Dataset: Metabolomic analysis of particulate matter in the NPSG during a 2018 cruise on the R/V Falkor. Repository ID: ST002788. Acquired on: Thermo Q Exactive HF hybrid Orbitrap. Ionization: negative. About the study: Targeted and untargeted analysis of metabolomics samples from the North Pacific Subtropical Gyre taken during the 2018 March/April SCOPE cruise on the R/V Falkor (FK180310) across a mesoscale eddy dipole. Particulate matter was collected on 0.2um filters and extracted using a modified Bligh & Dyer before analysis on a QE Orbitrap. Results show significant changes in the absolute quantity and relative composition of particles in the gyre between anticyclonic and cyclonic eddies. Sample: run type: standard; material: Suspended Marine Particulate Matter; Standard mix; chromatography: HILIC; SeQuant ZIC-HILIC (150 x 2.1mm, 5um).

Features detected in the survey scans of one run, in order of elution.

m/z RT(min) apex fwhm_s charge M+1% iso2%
182.027 0.07 1.9e5 4 - - -
74.024 0.08 6.5e5 8 - - -
96.910 0.08 6.2e5 5 - - -
72.992 0.08 5.5e5 5 - - -
110.024 0.08 5.5e5 5 - - -
94.913 0.08 4.9e5 5 - - -
100.039 0.08 4.7e5 7 - - -
100.001 0.08 4.7e5 6 - - -
72.008 0.08 4.5e5 5 - - -
164.082 0.08 3.7e5 8 - - -
155.035 0.08 3.5e5 6 - - -
73.016 0.08 2.3e5 5 - - -
124.014 0.08 1.9e5 3 - - -
136.891 0.14 3.6e5 7 - - -
118.926 0.16 3.9e5 12 - - -
178.902 0.16 3.9e5 5 - - -
244.875 0.16 2.6e5 10 - - -
284.868 0.16 2.2e5 7 - - -
109.941 0.16 1.6e5 16 - - -
135.894 0.16 1.5e5 6 - - -
158.934 0.16 1.2e5 7 - - -
96.959 0.17 5.9e5 27 - - -
60.870 0.17 5.0e5 5 - - -
80.964 0.17 3.3e5 46 - - -
61.004 0.17 1.8e5 8 - - -
378.874 0.17 1.4e5 28 - - -
113.060 0.17 1.2e5 3 - - -
224.906 0.17 9.0e4 5 - - -
130.040 0.19 4.3e5 5 - - -
195.905 0.19 3.2e5 20 - - -
61.036 0.19 2.2e5 59 - - -
198.078 0.19 2.1e5 4 - - -
187.062 0.19 1.5e5 13 - - -
192.911 0.19 1.4e5 17 - - -
172.062 0.19 9.8e4 4 - - -
128.034 0.19 7.5e4 8 - - -
154.942 0.21 1.2e5 8 - - -
136.947 0.21 1.0e5 11 - - -
139.975 0.22 1.4e5 7 - - -
115.039 0.22 1.3e5 17 - - -
60.967 0.24 5.5e5 8 - - -
61.017 0.24 4.7e5 11 - - -
157.015 0.24 1.2e5 14 - - -
241.108 0.24 1.0e5 10 - - -
257.104 0.24 9.1e4 8 - - -
142.962 0.25 9.6e4 9 - - -
213.073 0.27 1.4e5 8 - - -
175.062 0.29 2.6e5 14 - - -
227.398 0.29 1.8e5 18 - - -
185.154 0.29 1.6e5 16 - - -
129.018 0.29 9.8e4 12 - - -
275.114 0.29 9.3e4 9 - - -
124.001 0.30 1.5e5 46 - - -
181.958 0.30 1.4e5 38 - - -
245.103 0.30 1.2e5 22 - - -
155.070 0.30 1.2e5 5 - - -
113.060 0.30 1.1e5 8 - - -
68.013 0.32 6.4e5 15 - - -
133.051 0.32 5.1e5 13 - - -
136.051 0.32 4.8e5 26 - - -
131.035 0.32 4.7e5 22 - - -
186.078 0.32 3.8e5 8 - - -
110.035 0.32 3.8e5 7 - - -
122.035 0.32 3.4e5 12 - - -
108.056 0.32 2.4e5 7 - - -
198.078 0.32 2.3e5 23 - - -
135.055 0.32 1.9e5 9 - - -
190.073 0.32 1.7e5 11 - - -
146.035 0.32 1.6e5 22 - - -
107.037 0.32 1.3e5 5 - - -
136.076 0.32 1.2e5 18 - - -
184.062 0.32 1.1e5 10 - - -
60.869 0.33 5.5e5 8 - - -
156.942 0.33 9.3e4 7 - - -
157.051 0.35 3.6e5 10 - - -
119.060 0.35 1.3e5 7 - - -
200.094 0.37 1.3e5 7 - - -
202.073 0.37 1.1e5 8 - - -
89.060 0.37 9.8e4 10 - - -
152.046 0.37 8.1e4 13 - - -
60.957 0.38 2.8e5 62 - - -
215.074 0.38 1.6e5 15 - - -
72.008 0.38 1.4e5 29 - - -
202.952 0.38 1.1e5 13 - - -
96.008 0.40 1.8e5 10 - - -
317.161 0.40 1.6e5 27 - - -
139.975 0.40 8.1e4 9 - - -
60.870 0.41 5.3e5 8 - - -
60.978 0.41 1.4e5 27 - - -
105.959 0.43 1.9e5 31 - - -
230.936 0.43 9.8e4 8 - - -
60.974 0.45 1.8e5 31 - - -
61.027 0.46 2.8e5 32 - - -
187.097 0.46 1.6e5 28 - - -
315.146 0.46 9.8e4 7 - - -
227.392 0.48 1.6e5 9 - - -
206.937 0.48 1.3e5 22 - - -
201.113 0.48 9.4e4 20 - - -
129.091 0.51 1.7e5 18 - - -
61.009 0.51 1.6e5 40 - - -
202.073 0.51 1.1e5 11 - - -
462.850 0.51 8.5e4 9 - - -
117.091 0.53 1.4e5 27 - - -
205.867 0.53 1.3e5 21 - - -
187.062 0.54 1.7e5 17 - - -
119.060 0.54 1.2e5 8 - - -
133.040 0.54 1.0e5 7 - - -
227.201 0.56 1.3e5 39 - - -
281.249 0.56 1.2e5 6 - - -
160.051 0.56 9.0e4 6 - - -
314.900 0.57 1.2e5 16 - - -
428.837 0.57 9.9e4 13 - - -
138.019 0.57 7.3e4 7 - - -
172.062 0.59 2.1e5 16 - - -
101.023 0.59 1.5e5 43 - - -
515.832 0.59 1.3e5 18 - - -
149.046 0.59 1.3e5 13 - - -
213.089 0.59 1.3e5 12 - - -
245.103 0.59 1.2e5 6 - - -
225.089 0.59 1.2e5 15 - - -
191.093 0.59 1.2e5 23 - - -
127.039 0.60 2.0e5 53 - - -
157.015 0.60 1.4e5 13 - - -
61.009 0.60 1.3e5 7 - - -
347.172 0.60 1.2e5 10 - - -
227.129 0.60 1.0e5 10 - - -
128.034 0.60 1.0e5 8 - - -
231.087 0.62 1.6e5 30 - - -
135.067 0.63 9.9e4 8 - - -
409.867 0.65 1.5e5 38 - - -
65.997 0.66 4.6e5 9 - - -
146.071 0.66 2.0e5 42 - - -
93.008 0.66 1.7e5 17 - - -
121.040 0.66 1.6e5 23 - - -
156.942 0.66 1.2e5 15 - - -
76.987 0.66 9.6e4 8 - - -
235.119 0.68 1.3e5 31 - - -
335.172 0.68 1.3e5 17 - - -
495.836 0.68 1.0e5 8 - - -
271.119 0.68 1.0e5 39 - - -
227.387 0.70 1.8e5 18 - - -
295.907 0.70 1.1e5 7 - - -
215.074 0.70 1.0e5 8 - - -
61.017 0.71 2.3e5 7 - - -
247.931 0.71 1.1e5 6 - - -
275.114 0.71 8.8e4 7 - - -
61.037 0.73 1.1e5 7 - - -
185.154 0.74 1.2e5 32 - - -
117.091 0.76 1.3e5 31 - - -
60.973 0.76 1.2e5 30 - - -
89.023 0.76 1.1e5 10 - - -
219.124 0.77 9.7e4 8 - - -
101.034 0.77 8.5e4 6 - - -
426.839 0.79 1.2e5 15 - - -
141.965 0.79 1.2e5 34 - - -
546.824 0.79 1.0e5 8 - - -
257.103 0.82 9.3e4 10 - - -
172.957 0.83 1.4e5 19 - - -
61.009 0.83 1.4e5 26 - - -
227.382 0.87 1.8e5 15 - - -
338.910 0.87 8.6e4 16 - - -
66.009 0.88 2.9e5 6 - - -
61.027 0.88 2.9e5 27 - - -
99.019 0.88 2.5e5 7 - - -
136.076 0.88 1.2e5 18 - - -
189.942 0.88 9.5e4 10 - - -
562.875 0.90 1.4e5 6 - - -
125.899 0.90 1.4e5 72 - - -
201.113 0.91 1.4e5 26 - - -
191.093 0.91 1.3e5 16 - - -
462.850 0.91 1.1e5 15 - - -
157.015 0.91 1.0e5 7 - - -
134.035 0.93 5.9e5 7 - - -
171.067 0.93 5.8e5 7 - - -
92.024 0.93 5.2e5 8 - - -
81.045 0.93 5.1e5 12 - - -
121.051 0.93 5.1e5 10 - - -
68.013 0.93 4.7e5 14 - - -
118.040 0.93 4.3e5 6 - - -
133.051 0.93 4.0e5 9 - - -
163.062 0.93 4.0e5 7 - - -
159.067 0.93 3.9e5 5 - - -
150.066 0.93 3.8e5 11 - - -
110.035 0.93 3.7e5 6 - - -
138.066 0.93 3.6e5 4 - - -
131.035 0.93 3.2e5 11 - - -
157.051 0.93 3.2e5 11 - - -
147.067 0.93 2.9e5 8 - - -
162.067 0.93 2.5e5 7 - - -
134.071 0.93 2.4e5 10 - - -
61.017 0.93 2.2e5 6 - - -
173.082 0.93 2.2e5 7 - - -
90.009 0.93 1.9e5 8 - - -
125.035 0.93 1.8e5 8 - - -
108.019 0.93 1.7e5 9 - - -
172.062 0.93 1.7e5 6 - - -
144.056 0.93 1.7e5 11 - - -
213.089 0.93 1.6e5 7 - - -
135.067 0.93 1.5e5 15 - - -
149.046 0.93 1.4e5 7 - - -
119.060 0.93 1.4e5 5 - - -
160.051 0.93 1.4e5 7 - - -
202.073 0.93 1.4e5 7 - - -
137.035 0.93 1.2e5 12 - - -
546.825 0.93 9.7e4 12 - - -
247.931 0.93 9.4e4 7 - - -
225.089 0.93 8.3e4 10 - - -
286.923 0.94 1.7e5 14 - - -
495.835 0.94 1.0e5 11 - - -
190.073 0.94 9.3e4 5 - - -
107.037 0.96 1.1e5 7 - - -
375.203 0.96 9.4e4 5 - - -
391.198 0.97 1.1e5 7 - - -
275.114 0.97 1.1e5 6 - - -
111.044 0.97 8.0e4 10 - - -
61.002 0.99 3.1e5 13 - - -
378.874 0.99 1.2e5 43 - - -
121.028 0.99 1.0e5 17 - - -
283.907 0.99 1.0e5 23 - - -
181.958 0.99 9.9e4 17 - - -
187.061 0.99 9.7e4 13 - - -
227.378 1.00 1.6e5 18 - - -
60.870 1.02 5.5e5 23 - - -
60.979 1.03 1.9e5 37 - - -
182.955 1.03 1.4e5 55 - - -
101.023 1.03 7.4e4 10 - - -
219.124 1.07 1.1e5 17 - - -
142.962 1.07 1.1e5 40 - - -
247.931 1.07 8.9e4 6 - - -
171.067 1.10 3.8e5 6 - - -
121.040 1.10 1.4e5 11 - - -
156.942 1.10 9.9e4 6 - - -
120.056 1.11 5.6e5 6 - - -
82.029 1.11 4.7e5 9 - - -
105.045 1.11 4.7e5 6 - - -
130.040 1.11 4.6e5 6 - - -
118.040 1.11 4.4e5 9 - - -
148.051 1.11 4.3e5 9 - - -
157.051 1.11 3.9e5 10 - - -
93.008 1.11 1.5e5 11 - - -
198.078 1.11 1.5e5 7 - - -
245.103 1.11 1.3e5 55 - - -
202.073 1.11 1.2e5 8 - - -
133.040 1.11 1.2e5 6 - - -
213.073 1.13 1.1e5 6 - - -
89.023 1.13 8.8e4 12 - - -
121.028 1.14 1.1e5 15 - - -
141.965 1.14 1.0e5 19 - - -
158.007 1.14 1.0e5 28 - - -
164.082 1.14 8.3e4 7 - - -
113.060 1.16 1.1e5 26 - - -
250.920 1.17 9.2e4 10 - - -
60.974 1.19 1.3e5 22 - - -
203.869 1.19 1.1e5 26 - - -
214.080 1.19 1.0e5 8 - - -
375.203 1.19 1.0e5 15 - - -
307.140 1.19 7.8e4 8 - - -
65.013 1.20 6.1e5 9 - - -
131.035 1.20 5.4e5 4 - - -
66.009 1.20 3.7e5 17 - - -
137.035 1.20 1.3e5 10 - - -
135.066 1.20 8.2e4 9 - - -
227.374 1.22 2.1e5 15 - - -
187.061 1.22 1.5e5 74 - - -
273.098 1.22 1.2e5 15 - - -
335.172 1.22 1.1e5 20 - - -
60.869 1.23 4.6e5 8 - - -
185.154 1.23 1.1e5 7 - - -
347.886 1.25 7.8e4 10 - - -
128.034 1.27 9.1e4 23 - - -
157.051 1.28 3.0e5 9 - - -
90.009 1.28 1.9e5 18 - - -
142.962 1.28 1.4e5 37 - - -
229.108 1.28 1.1e5 17 - - -
85.998 1.30 1.1e5 19 - - -
144.056 1.31 1.9e5 7 - - -
121.040 1.31 1.5e5 20 - - -
172.062 1.31 1.4e5 7 - - -
93.008 1.31 1.4e5 6 - - -
157.015 1.31 1.3e5 22 - - -
160.051 1.31 1.0e5 9 - - -
241.108 1.31 1.0e5 25 - - -
338.910 1.31 9.1e4 10 - - -
60.957 1.33 3.0e5 32 - - -
239.140 1.33 1.1e5 10 - - -
215.074 1.33 8.8e4 14 - - -
99.925 1.35 1.7e5 18 - - -
333.156 1.36 2.2e5 35 - - -
303.903 1.36 1.5e5 8 - - -
227.371 1.38 1.8e5 10 - - -
428.837 1.38 1.2e5 12 - - -
199.097 1.38 9.4e4 11 - - -
271.119 1.39 1.4e5 73 - - -
346.872 1.39 8.9e4 5 - - -
124.001 1.39 8.8e4 8 - - -
61.027 1.41 2.9e5 48 - - -
219.124 1.41 1.4e5 9 - - -
389.871 1.41 9.1e4 6 - - -
135.067 1.42 9.8e4 13 - - -
154.946 1.42 8.6e4 13 - - -
61.002 1.44 4.4e5 6 - - -
61.010 1.44 1.6e5 28 - - -
60.957 1.46 2.1e5 14 - - -
108.056 1.46 1.1e5 20 - - -
391.198 1.46 1.1e5 17 - - -
135.055 1.46 8.0e4 9 - - -
60.870 1.47 5.4e5 17 - - -
145.051 1.47 5.3e5 19 - - -
82.029 1.47 4.5e5 14 - - -
122.035 1.47 2.4e5 20 - - -
108.019 1.47 1.5e5 7 - - -
181.958 1.47 8.7e4 10 - - -
287.114 1.47 6.9e4 8 - - -
255.046 1.50 5.3e5 6 - - -
264.064 1.50 3.2e5 8 - - -
257.043 1.50 2.5e5 5 - - -
100.039 1.50 1.6e5 27 - - -
198.078 1.50 1.6e5 16 - - -
465.156 1.50 1.4e5 11 - - -
115.039 1.50 1.3e5 74 - - -
247.101 1.50 1.1e5 5 - - -
216.089 1.50 1.0e5 9 - - -
96.987 1.50 7.9e4 15 - - -
121.051 1.52 4.6e5 8 - - -
130.040 1.52 4.2e5 9 - - -
118.040 1.52 4.0e5 7 - - -
131.035 1.52 3.7e5 8 - - -
171.067 1.52 3.5e5 7 - - -
147.067 1.52 2.5e5 8 - - -
265.062 1.52 1.6e5 6 - - -
90.009 1.52 1.6e5 4 - - -
146.035 1.52 1.2e5 8 - - -
191.093 1.52 9.6e4 15 - - -
183.067 1.52 9.2e4 7 - - -
177.077 1.53 3.2e5 27 - - -
146.071 1.53 2.2e5 20 - - -
336.328 1.53 1.9e5 53 - - -
172.062 1.53 1.6e5 8 - - -
202.073 1.53 1.2e5 11 - - -
273.186 1.55 2.6e5 8 - - -
227.369 1.55 1.7e5 25 - - -
275.202 1.55 9.8e4 5 - - -
247.170 1.56 2.0e5 8 - - -
61.036 1.56 1.9e5 11 - - -
144.964 1.56 1.7e5 7 - - -
247.119 1.56 1.1e5 8 - - -
227.201 1.58 3.2e5 9 - - -
293.176 1.58 2.1e5 29 - - -
60.974 1.58 1.5e5 21 - - -
273.098 1.58 1.0e5 8 - - -
61.017 1.60 2.7e5 14 - - -
225.186 1.60 1.8e5 8 - - -
233.103 1.60 9.0e4 8 - - -
359.268 1.61 5.5e5 15 - - -
208.059 1.61 3.4e5 5 - - -
343.273 1.61 2.9e5 8 - - -
60.967 1.61 1.9e5 8 - - -
338.239 1.61 1.1e5 6 - - -
206.937 1.61 9.9e4 9 - - -
61.009 1.63 1.7e5 15 - - -
155.070 1.64 1.3e5 32 - - -
418.866 1.64 1.2e5 10 - - -
130.040 1.66 5.6e5 6 - - -
148.051 1.66 4.8e5 6 - - -
133.051 1.66 4.3e5 6 - - -
75.008 1.66 2.0e5 25 - - -
185.154 1.66 2.0e5 26 - - -
529.135 1.66 1.2e5 6 - - -
503.157 1.67 4.9e5 6 1 20 -
323.223 1.67 1.6e5 15 - - -
342.267 1.67 1.4e5 10 - - -
355.240 1.67 1.4e5 15 - - -
113.060 1.67 1.1e5 15 - - -
134.035 1.69 5.8e5 6 - - -
66.009 1.69 5.5e5 7 - - -
111.055 1.69 5.0e5 6 - - -
65.997 1.69 4.9e5 12 - - -
186.078 1.69 4.5e5 6 - - -
136.051 1.69 4.3e5 6 - - -
157.051 1.69 4.0e5 5 - - -
163.062 1.69 3.9e5 5 - - -
124.051 1.69 3.9e5 5 - - -
110.035 1.69 3.6e5 11 - - -
138.066 1.69 3.4e5 9 - - -
107.024 1.69 3.1e5 8 - - -
189.077 1.69 2.7e5 9 - - -
99.019 1.69 2.6e5 11 - - -
95.024 1.69 2.6e5 10 - - -
111.019 1.69 2.6e5 5 - - -
144.056 1.69 2.4e5 18 - - -
125.035 1.69 2.3e5 5 - - -
100.039 1.69 2.1e5 14 - - -
69.008 1.69 1.7e5 8 - - -
121.040 1.69 1.7e5 7 - - -
96.056 1.69 1.7e5 44 - - -
93.008 1.69 1.6e5 18 - - -
74.024 1.69 1.5e5 16 - - -
76.987 1.69 1.2e5 8 - - -
171.138 1.71 3.8e5 8 - - -
195.051 1.71 3.1e5 8 - - -
